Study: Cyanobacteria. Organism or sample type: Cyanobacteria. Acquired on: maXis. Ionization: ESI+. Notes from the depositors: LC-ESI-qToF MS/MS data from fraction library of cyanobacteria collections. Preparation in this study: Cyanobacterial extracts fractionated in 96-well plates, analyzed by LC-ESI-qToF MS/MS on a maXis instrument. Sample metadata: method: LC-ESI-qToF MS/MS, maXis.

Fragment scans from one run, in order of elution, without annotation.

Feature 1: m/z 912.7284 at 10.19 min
m/z intensità
313.2722 2
413.2616 3
467.3669 4
519.3953 4
522.5955 100
523.5979 50
524.6022 13
525.3804 4
525.6097 3
525.8192 3
831.5284 3
909.5500 2
909.6366 3

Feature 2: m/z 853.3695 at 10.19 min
m/z intensità
260.0911 9
268.0970 5
281.0664 5
299.0707 10
316.1714 5
331.0933 5
342.1653 6
361.1674 6
362.1813 11
413.2607 25
414.2699 5
415.2772 8
416.2866 6
417.2901 6
418.2905 6
459.3233 8
461.3242 100
462.3264 40
463.3328 5
485.3731 5
537.3000 14
538.2941 6
575.2863 14
576.2828 11
597.2739 6
729.4537 5
785.5166 6
851.6022 6

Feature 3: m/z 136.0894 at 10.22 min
m/z intensità
106.0632 15
107.0676 9
115.9601 14
120.0778 10
121.0864 100
122.0815 6
122.8673 7
123.0879 8
123.9636 7
133.9581 11
134.0710 9

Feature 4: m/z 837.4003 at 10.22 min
m/z intensità
158.9666 18
185.0461 16
226.9488 51
240.2833 16
313.2778 16
315.1040 36
363.2093 32
364.2185 23
413.2652 59
414.2739 20
497.3055 37
498.3101 24
566.8937 34
570.3368 23
581.2919 37
634.8784 24
666.4184 21
702.8557 26
707.4217 37
709.4419 21
766.2025 16
769.6046 16
832.5229 22
833.5306 100
834.5301 79
834.6136 21
835.4549 19
835.5439 26

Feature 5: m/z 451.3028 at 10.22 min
m/z intensità
158.9591 6
211.0077 6
252.1118 6
371.1578 6
382.3023 6
385.2422 6
395.3049 7
413.2648 100
414.2681 27
414.3559 5
419.7398 7
432.1245 8
449.1860 5
449.2852 7
449.3885 5

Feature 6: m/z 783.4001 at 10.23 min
m/z intensità
94.0781 31
181.0512 30
183.0163 28
199.0547 33
201.0455 30
226.9477 100
255.0490 33
301.0862 87
315.1083 28
349.2374 35
373.1072 92
385.1792 61
393.2909 47
395.2351 48
401.1360 29
413.2590 29
415.1568 34
469.2735 40
470.2758 44
471.2170 34
485.2738 38
541.2901 46
542.2916 45
555.3131 28
583.3536 46
780.5176 34
781.5302 36
781.5734 59

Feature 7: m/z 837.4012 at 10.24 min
m/z intensità
226.9517 25
313.2716 9
362.9310 9
363.2182 20
370.1689 10
413.2702 18
430.9127 12
451.1671 10
497.3052 12
498.9046 9
566.8878 18
570.3282 10
581.2927 35
582.2957 18
624.3873 9
625.3900 16
658.3831 9
666.4027 11
706.4203 28
707.4210 38
708.4235 12
771.4668 9
833.5330 100
834.5313 49
834.6104 17
835.5200 12
835.5593 16
835.6232 10

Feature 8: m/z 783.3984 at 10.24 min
m/z intensità
184.9085 21
185.0384 37
199.0575 53
226.9515 23
301.0895 65
302.0910 27
327.1020 27
331.3441 22
349.2338 42
373.1087 51
385.1826 62
386.1914 28
387.1200 30
415.1588 30
416.1672 32
433.3274 74
443.1852 35
469.2731 100
470.2721 30
471.2155 21
541.2945 79
542.3101 40
555.3115 28
583.3412 38
653.4045 35
765.5095 28
781.5088 27
781.5655 23

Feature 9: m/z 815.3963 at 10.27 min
m/z intensità
146.1028 9
184.0704 30
201.0980 9
226.9499 12
277.1717 13
304.0980 9
313.2698 20
337.1865 10
339.1927 17
341.2135 13
351.2144 10
351.2955 10
409.1746 13
413.2643 19
414.2706 27
427.2836 14
475.3258 22
497.3070 92
497.4025 9
498.3110 33
557.2762 14
559.2884 40
560.2841 11
589.4478 21
590.4462 9
701.2056 9
780.5504 9
813.5125 100

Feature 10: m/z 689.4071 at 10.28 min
m/z intensità
107.0865 58
149.1270 45
203.1035 85
226.9594 42
227.0275 65
265.1058 43
270.1838 46
282.1731 47
284.8634 52
394.2859 47
414.2558 44
420.8873 78
446.3369 48
477.2598 54
558.3900 43
604.3565 41
619.4073 41
645.4509 46
651.4297 44
668.5381 45
673.4603 41
685.3951 73
685.4333 92
686.4432 100
686.9631 47
687.4099 64
687.4830 69
687.6516 51

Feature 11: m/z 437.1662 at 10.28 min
m/z intensità
149.0183 73
195.1190 51
199.1053 47
214.1181 52
279.1829 70
297.0608 51
298.0218 47
299.9623 47
300.8555 49
315.1578 43
320.8640 33
371.1934 57
385.8059 62
393.2988 48
394.2992 41
399.2719 65
401.3420 53
415.7415 56
417.3027 46
419.3122 62
434.1590 46
434.2046 51
434.2975 100
435.2003 54

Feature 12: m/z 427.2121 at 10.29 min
m/z intensità
102.9514 13
132.9952 13
145.0991 13
158.9631 15
192.0018 13
195.0327 15
199.0322 16
215.0536 14
215.0944 22
218.2106 16
226.9501 100
283.2368 12
295.2322 13
315.3272 13
335.1798 14
362.9135 15
379.8182 15
385.2236 15
397.2426 13
409.0438 15
424.3148 13
424.3434 15
424.4901 16
424.7821 16
425.2520 19
425.3536 16
425.4180 13
425.4956 36

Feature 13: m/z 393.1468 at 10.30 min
m/z intensità
115.0772 21
149.0215 100
158.9625 18
226.9465 19
261.1422 19
351.2804 22
391.1931 14
391.2731 31

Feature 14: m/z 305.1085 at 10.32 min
m/z intensità
236.9917 52
282.9051 61
287.1342 48
303.1065 100
303.1464 65
303.1855 54
303.2307 43

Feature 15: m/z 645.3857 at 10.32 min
m/z intensità
214.1177 56
226.9162 60
227.1981 73
241.0615 48
262.2519 56
341.2023 49
345.1648 52
361.0997 58
365.1225 62
391.2214 55
420.8254 70
428.3117 82
430.9109 51
431.3106 52
478.3289 51
513.0907 57
534.2488 49
577.5173 49
581.2435 68
603.8469 48
629.6046 79
634.8628 56
641.5986 49
642.9311 53
643.2966 53
643.3466 95
643.4125 74
645.3772 100

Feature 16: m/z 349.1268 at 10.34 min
m/z intensità
123.1169 47
147.9919 53
160.1356 69
293.7502 43
307.1309 60
347.0529 49
347.1676 43
347.2555 100

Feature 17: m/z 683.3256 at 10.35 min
m/z intensità
135.9996 45
153.0473 53
179.0385 58
213.1117 54
218.1282 66
219.1432 60
241.1544 43
298.2793 52
310.1651 47
311.3051 65
373.1007 48
427.2790 46
469.3206 57
493.2628 100
507.4010 47
508.9485 57
509.2448 45
529.8157 52
545.3021 44
593.3226 43
594.3176 63
595.3095 49
647.5601 43
655.2894 49
679.4960 54
680.4539 53
681.3238 74
681.4020 62

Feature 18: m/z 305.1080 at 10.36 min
m/z intensità
156.9885 30
161.0885 34
167.0316 34
303.1028 100
303.1368 67
303.1785 38

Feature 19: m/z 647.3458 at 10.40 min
m/z intensità
158.1097 33
158.9665 80
173.0690 30
208.9432 30
226.9513 56
231.1708 27
233.0655 33
242.9245 33
277.1876 30
293.1564 32
313.2714 27
335.1806 99
336.1925 27
359.3054 31
363.9253 27
391.2090 46
429.3824 29
479.2164 31
557.4155 27
592.4541 29
601.4233 37
603.2057 27
615.3514 27
627.5434 33
630.4377 28
644.4737 50
645.2468 29
645.4849 100

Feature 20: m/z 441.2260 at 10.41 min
m/z intensità
95.0823 12
129.9831 14
133.0843 13
158.9675 18
165.0929 16
235.2453 15
281.2770 12
295.2107 15
306.8929 14
308.8900 11
309.2048 11
309.2608 16
313.2697 12
315.1569 15
335.1605 14
342.1468 11
371.1540 14
379.2588 11
395.2768 12
399.3170 14
407.2256 15
409.7228 12
411.2305 11
417.1996 17
438.2391 37
439.2382 45
439.2786 100
439.3408 12

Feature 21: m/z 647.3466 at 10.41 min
m/z intensità
118.9726 27
158.9589 28
163.1531 30
177.1050 30
226.9577 34
243.9395 29
246.1727 29
294.9441 27
315.2838 35
335.1756 33
349.1345 34
371.1613 36
391.2074 68
434.6882 32
442.8739 29
447.9003 51
473.0945 34
500.9081 31
512.8372 32
573.2540 33
583.8835 28
611.4080 34
611.9451 32
638.4260 29
643.9227 29
644.4455 32
645.3676 27
645.4928 100

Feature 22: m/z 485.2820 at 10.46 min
m/z intensità
123.0435 36
144.0721 28
175.0217 34
190.0211 34
217.1023 28
226.9504 33
227.1164 34
229.8896 28
257.2618 29
304.0619 33
351.2578 31
359.8897 34
369.2200 33
389.3020 45
395.2171 33
419.7839 36
421.3141 34
441.2964 100
442.3002 78
467.7898 29
481.2607 28
482.2567 62
482.5265 52
482.5667 32
483.2072 33
483.2676 45
483.3553 48
483.5237 54

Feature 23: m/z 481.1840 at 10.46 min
m/z intensità
100.1101 11
153.1280 12
181.1606 11
183.1021 14
187.9150 11
212.2346 10
226.9621 13
228.2273 16
239.2323 12
243.9268 13
270.2676 12
274.1380 14
293.1696 12
326.3490 13
346.1885 12
397.3759 13
406.1338 13
411.7266 14
413.2628 11
415.2142 13
426.2868 11
439.2722 13
440.2820 12
441.2932 100
442.3000 44
443.3032 13
463.2949 11
479.3083 16

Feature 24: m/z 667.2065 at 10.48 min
m/z intensità
158.9619 36
195.0992 15
221.1181 15
226.9504 22
283.2594 18
330.2473 17
362.9192 17
421.2419 15
430.9133 14
465.2257 38
466.2250 25
503.2445 46
504.2534 20
523.4821 16
549.2883 22
550.2830 30
575.2603 19
580.2914 24
593.2731 100
593.3271 17
594.2748 25
598.9180 15
602.5679 17
607.2972 46
608.2844 14
609.2914 23
663.4449 21
665.4532 30

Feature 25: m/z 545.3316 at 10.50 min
m/z intensità
125.1051 92
130.1633 73
135.0105 75
149.1268 62
150.1274 61
174.9960 61
187.1173 53
257.1190 66
301.2141 53
301.9812 66
311.9196 53
341.0186 49
344.1416 51
349.1762 51
393.2549 61
415.8321 58
419.2711 77
430.2122 64
447.2910 53
461.3412 51
479.2651 58
481.2639 81
498.3120 53
529.3765 61
543.1505 51
543.3990 100
543.4355 71
543.5330 75

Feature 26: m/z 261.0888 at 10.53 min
m/z intensità
116.9800 54
141.0692 52
166.0068 48
173.1081 70
198.1202 56
259.0843 100
259.1172 87
259.1642 30
259.2124 47
259.2829 43

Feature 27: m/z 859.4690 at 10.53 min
m/z intensità
158.9588 3
226.9477 2
315.1554 2
316.1585 3
439.2796 8
440.2827 2
441.2950 100
442.2994 28
443.2533 3
443.3060 9
525.2874 2
857.5354 3

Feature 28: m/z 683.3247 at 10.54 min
m/z intensità
151.0374 54
230.0363 78
237.2208 53
239.0852 49
246.1477 49
249.1442 54
265.9574 53
315.0717 52
344.0853 56
403.1042 62
403.3120 69
405.1220 100
417.1872 57
425.2113 77
437.2639 52
441.2840 51
446.8648 64
482.1518 54
483.2053 51
509.1848 53
522.5706 52
529.3881 56
582.8981 77
613.3611 54
614.3375 59
618.5978 56
679.5041 63
681.4766 84

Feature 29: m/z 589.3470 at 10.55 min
m/z intensità
167.1007 32
171.0604 30
173.0760 100
174.1090 39
182.9702 37
252.1589 37
253.8775 33
263.1225 29
272.9994 30
315.9482 32
320.3293 30
336.9294 29
337.1591 32
453.3573 32
486.3537 38
501.3221 33
504.2489 33
508.3130 30
510.5686 33
525.3003 30
540.9553 31
547.2675 48
553.3822 33
554.3805 38
559.3520 33
559.8038 33
587.3466 37
587.4199 31

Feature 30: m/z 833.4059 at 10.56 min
m/z intensità
109.0654 13
198.0527 13
226.9465 19
301.0886 15
387.1298 13
413.2617 26
430.9161 14
441.2902 32
447.3097 12
489.2064 15
497.3028 36
498.3095 17
508.3372 15
566.8716 16
569.3247 16
577.2859 14
663.4012 46
664.4069 34
665.4003 14
665.4391 18
704.4459 18
745.4499 100
746.4444 63
747.4404 16
765.5106 13
767.5063 15
815.5207 18
831.5317 22

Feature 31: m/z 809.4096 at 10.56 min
m/z intensità
185.0428 18
192.0616 19
200.9474 25
201.0320 18
226.9506 18
276.2634 20
301.0840 23
329.1159 32
371.1722 33
447.3523 17
465.1989 18
497.3047 80
499.2489 17
522.5893 22
535.2826 38
539.3296 31
556.9398 19
569.3256 37
577.6968 17
625.3980 28
639.3676 24
645.3008 17
680.4369 18
721.4500 100
722.4526 52
791.5212 37
806.0727 22
807.5267 29

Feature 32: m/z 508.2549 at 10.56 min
m/z intensità
121.0957 10
177.1073 9
188.1031 8
230.0341 22
231.0402 19
238.2483 10
282.3215 10
286.3124 9
306.8989 9
327.0140 9
395.1614 10
441.2921 100
442.2953 56
456.8535 9
463.2388 9
466.1168 10
466.4885 9
471.1066 9
472.2541 10
477.1832 12
480.5060 9
483.2964 10
491.4227 11
492.5421 19
492.9456 10
505.4137 11
506.0057 9
506.2967 9

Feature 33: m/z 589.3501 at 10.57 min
m/z intensità
168.0741 23
173.0780 100
173.1079 31
203.1733 26
211.1343 26
243.0417 34
245.1432 27
252.8727 26
291.1526 25
296.3257 34
317.9138 28
321.2609 32
334.9123 32
363.1884 28
366.0037 24
392.9771 37
456.8331 28
463.3030 63
507.4435 25
519.2139 25
521.2653 26
524.3134 25
553.3699 24
576.5687 24
585.3835 26
586.3950 25
587.2693 35
587.4258 42

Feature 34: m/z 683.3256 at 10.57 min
m/z intensità
131.9914 76
158.9624 60
185.1024 66
203.1308 84
239.9312 60
283.2588 65
325.0811 68
347.1625 60
387.0985 79
403.3593 60
430.9825 72
461.3094 62
543.3776 75
554.3320 63
572.9719 63
599.2627 74
602.2907 65
608.3757 68
613.3369 63
615.4091 62
616.5735 69
648.4232 68
651.8223 66
668.4367 65
679.4960 99
681.4111 71
681.4713 79
683.3267 100

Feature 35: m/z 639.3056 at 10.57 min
m/z intensità
164.0665 69
191.1086 62
215.0963 83
226.9465 65
230.0397 89
232.9799 76
243.1100 65
243.1782 69
284.2577 63
285.1641 77
287.1298 59
299.1961 65
362.9261 63
364.9291 68
388.8582 58
389.0152 63
439.1501 56
471.2039 56
482.3914 63
488.4323 59
569.3080 100
579.2617 68
588.3721 75
596.2363 56
619.5970 75
635.4470 89
635.4922 90
637.3080 59

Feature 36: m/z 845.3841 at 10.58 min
m/z intensità
119.0832 8
129.0523 9
175.9522 8
177.1313 8
190.1638 8
208.0638 10
226.9499 19
320.0284 10
359.2549 11
362.9260 8
367.2270 11
368.8789 9
427.2807 59
428.2845 30
430.9210 13
441.2935 100
442.2976 34
444.3235 11
475.1994 10
486.3462 9
543.2903 96
544.2958 55
545.3006 12
683.4657 11
719.3982 10
783.3478 8
842.6976 8
843.5199 15

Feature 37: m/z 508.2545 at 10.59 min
m/z intensità
179.1044 9
188.1060 12
215.1840 9
225.1148 7
242.2888 8
265.9508 8
282.3162 9
306.8857 8
339.1975 11
371.1495 9
373.2108 8
379.9214 7
436.4070 11
437.2209 9
437.2518 9
441.2975 100
442.2975 17
442.6809 8
444.3571 8
456.2298 8
459.2736 8
466.4955 15
471.1114 8
493.5559 8
505.3366 11
505.3791 11
506.3016 9
506.3733 9

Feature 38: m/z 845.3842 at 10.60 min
m/z intensità
145.0964 10
159.1146 8
172.1176 7
185.1300 10
226.9514 15
243.0881 11
325.2183 7
359.2537 16
362.9202 10
422.2260 7
424.4756 8
427.2788 72
428.2915 29
429.2866 9
441.2946 100
442.3035 28
501.1535 6
510.1017 7
521.3303 7
543.2900 87
544.2939 31
545.3050 14
730.5411 7
773.5308 8
781.6091 7
841.5602 9
843.5095 11
843.6715 7

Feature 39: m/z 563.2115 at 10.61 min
m/z intensità
139.1147 24
158.9612 20
226.9478 51
273.1050 31
294.9396 30
362.9248 27
388.8632 20
419.2100 21
430.9155 54
433.2071 20
434.1996 38
434.2500 63
435.2507 66
436.2664 30
445.1384 20
447.2211 47
448.2192 26
461.2347 30
507.2750 45
517.2512 26
520.2891 33
528.4690 20
534.2632 37
535.2696 78
535.3040 100
536.2866 29
561.2593 32
561.3980 45

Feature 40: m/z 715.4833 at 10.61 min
m/z intensità
116.0683 25
133.1005 19
155.0820 15
157.0956 16
158.9629 38
190.0900 15
223.1492 15
226.9485 41
263.2526 15
299.2726 22
301.0963 19
312.3022 14
348.1020 13
348.6628 19
352.2805 100
353.2821 29
354.3068 15
411.3644 31
441.2969 29
459.2787 14
595.4996 14
629.3842 16
646.4099 14
649.7986 14
711.4229 19
712.4256 25
713.4381 22
713.4830 23

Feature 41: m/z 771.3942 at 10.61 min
m/z intensità
121.0982 24
147.0853 26
158.9648 26
226.9496 100
227.1258 29
227.9542 27
257.2240 34
299.0936 27
313.2674 59
315.2346 25
322.3326 25
351.2516 45
357.2830 28
362.9236 57
430.9219 92
441.2949 26
443.2848 28
497.3019 58
498.8936 46
515.2675 53
516.2820 38
566.8955 33
584.4756 24
589.5374 24
640.4089 25
750.5885 25
755.6970 24
766.8195 26

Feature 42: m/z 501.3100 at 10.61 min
m/z intensità
91.0516 11
158.9634 27
226.9502 100
227.9499 10
228.9587 12
249.1069 12
263.0647 11
300.9651 10
304.1596 10
312.3304 10
337.1454 11
359.2112 10
362.9174 19
369.1289 14
369.2054 10
375.2820 33
376.2505 12
376.2813 20
388.8592 11
430.9025 14
437.2486 15
485.8557 14
497.8050 14
498.5408 13
498.7714 14
499.2607 16
499.3749 14
499.4401 13

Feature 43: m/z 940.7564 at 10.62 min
m/z intensità
184.0702 2
226.9501 11
229.0520 2
270.9751 3
298.9782 2
427.9324 2
431.9301 2
441.2928 5
443.3099 3
479.7742 3
495.8669 2
505.1481 3
520.5654 3
521.7438 2
522.5226 3
522.5952 100
523.5978 39
524.6033 9
525.3840 4
525.4225 2
605.2917 2
613.4232 2
679.5120 5
806.4896 2
809.5577 4
913.0424 2
919.5588 3
936.5808 3

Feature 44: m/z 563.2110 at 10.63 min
m/z intensità
135.0969 17
158.9785 15
226.9743 49
283.3143 16
294.9735 20
335.2998 15
362.9694 47
407.2788 16
430.9564 27
433.2493 27
434.2521 18
435.3046 100
436.3029 21
439.9256 15
447.2656 32
448.3126 34
461.2809 31
463.2966 22
507.3307 17
515.3687 16
529.3693 19
534.3109 22
535.3305 39
536.3306 44
537.3839 19
560.8177 15
561.3806 23
561.4518 54

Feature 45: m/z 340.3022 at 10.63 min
m/z intensità
176.0590 94
191.1165 90
270.0460 82
271.0213 69
299.7257 100
305.2664 69
323.2047 90
338.2320 71

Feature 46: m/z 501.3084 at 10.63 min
m/z intensità
90.9876 33
102.0519 33
158.0321 21
158.9807 43
159.9892 21
162.0269 23
184.9057 45
210.1329 25
216.1433 26
226.9753 100
227.0249 27
263.1002 25
278.9736 33
303.1909 21
353.2641 24
362.9719 43
363.9769 22
375.3285 48
399.2790 30
458.3489 20
459.3506 23
478.7946 27
481.2665 22
484.8396 25
498.3084 28
498.4773 21
499.2906 21
499.4189 20

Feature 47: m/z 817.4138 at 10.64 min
m/z intensità
145.0644 11
158.9819 12
181.1220 12
226.9774 18
239.1114 11
252.9080 10
267.2510 15
311.3212 10
316.0967 10
397.2339 11
399.2519 24
399.2935 10
441.3499 24
446.0149 10
452.3746 10
480.5705 17
498.3741 15
561.3585 14
562.4069 10
571.4943 14
642.6417 10
663.4745 10
749.6877 13
797.7023 13
807.6130 11
814.6522 18
815.1467 10
815.6013 100

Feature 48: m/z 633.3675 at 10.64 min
m/z intensità
133.1037 22
158.9795 89
200.9701 20
203.0431 25
213.1260 23
216.1550 20
226.9762 100
227.9763 22
232.1231 25
237.2105 21
243.1561 20
257.1151 27
280.2879 19
292.2730 21
294.9769 33
321.1973 20
353.2492 21
362.9670 70
364.9988 22
374.2874 27
416.2913 23
430.9598 65
431.9612 20
453.0096 20
598.9645 25
616.6393 22
630.6500 29
631.5821 19

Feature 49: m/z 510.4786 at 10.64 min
m/z intensità
136.0909 8
157.0655 8
217.8316 8
242.9451 10
256.3181 9
259.3118 8
282.3417 8
306.9131 9
315.1939 9
372.2115 9
378.9406 8
381.2061 8
400.3214 8
427.2471 7
439.3290 7
441.3444 100
442.3448 14
462.2295 8
462.9271 7
464.5640 11
467.5496 8
471.1509 12
490.8740 8
507.3802 25
507.4918 8
507.8688 9
508.3170 7
508.3874 24

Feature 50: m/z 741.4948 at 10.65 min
m/z intensità
107.1041 10
116.0822 26
117.0856 12
119.1009 12
158.9816 16
189.1902 12
217.2064 10
265.2800 12
294.9153 10
307.2548 10
323.2225 11
324.6550 9
325.2971 15
336.3602 22
380.3557 100
381.3661 40
404.9529 13
411.0986 10
439.4344 18
440.4344 12
469.9672 13
482.8261 11
495.2171 13
495.3588 9
678.5883 12
679.5674 11
680.5792 21
739.6828 15

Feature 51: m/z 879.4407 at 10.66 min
m/z intensità
133.0990 17
135.0182 17
183.0794 18
200.9672 23
226.9741 33
265.1374 17
364.2312 17
388.8999 19
441.3470 48
457.3183 100
457.4166 22
458.3298 54
459.3201 28
464.4867 18
471.1577 26
497.3574 24
513.2908 17
593.4012 23
598.2729 20
623.4135 54
651.5502 18
680.4962 17
681.4828 17
742.9034 17
793.6061 37
794.6069 42
861.6736 60
862.6656 24
